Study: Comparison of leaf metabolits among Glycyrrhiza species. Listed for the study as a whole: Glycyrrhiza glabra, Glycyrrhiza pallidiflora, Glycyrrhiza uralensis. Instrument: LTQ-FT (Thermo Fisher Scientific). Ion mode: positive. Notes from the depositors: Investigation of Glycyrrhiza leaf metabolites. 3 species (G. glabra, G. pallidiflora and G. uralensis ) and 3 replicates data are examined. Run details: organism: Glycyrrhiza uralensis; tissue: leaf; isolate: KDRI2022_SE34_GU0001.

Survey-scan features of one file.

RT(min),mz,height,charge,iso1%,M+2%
21.76,376.038,1.7e5,-,-,-
21.86,376.038,1.7e5,-,-,-
21.88,323.074,1.9e5,1,14,-
21.88,318.119,1.2e5,1,12,-
21.91,623.159,1.8e5,1,21,6
21.95,579.151,6.8e5,1,34,5
21.98,376.038,1.7e5,1,17,-
21.98,235.181,1.6e5,-,-,-
22.17,613.177,3.6e5,1,29,6
22.17,635.159,1.2e5,1,33,-
22.17,235.181,1.1e5,1,22,-
22.17,727.209,1.1e5,1,29,-
22.24,379.064,1.3e5,-,-,-
22.27,376.038,1.9e5,-,-,-
22.29,378.036,1.9e5,-,-,-
22.32,729.152,2.2e5,1,34,7
22.34,735.139,1.6e5,1,28,8
22.34,379.064,1.5e5,1,20,-
22.58,235.181,9.7e4,1,19,-
22.79,398.202,1.6e5,1,14,-
22.79,403.158,1.5e5,1,15,-
22.86,376.038,1.6e5,-,-,-
22.95,773.215,3.1e5,1,43,10
23.09,627.157,3.0e5,1,24,4
23.20,579.151,9.8e4,1,33,-
23.22,344.134,2.7e5,1,24,-
23.29,349.090,2.7e5,1,20,-
23.29,675.191,1.2e5,1,29,-
23.43,439.218,1.3e5,1,19,-
23.43,456.244,1.3e5,1,23,-
23.43,461.200,1.2e5,1,26,-
23.49,597.182,2.1e5,1,31,-
23.49,376.038,1.7e5,1,21,-
23.49,619.164,1.2e5,1,33,-
23.49,235.181,1.2e5,1,17,-
23.59,611.161,3.2e5,1,37,6
23.68,433.135,1.2e5,1,24,-
23.71,373.113,1.9e5,1,22,-
23.73,867.216,9.9e4,1,55,22
23.78,373.113,1.9e5,1,21,-
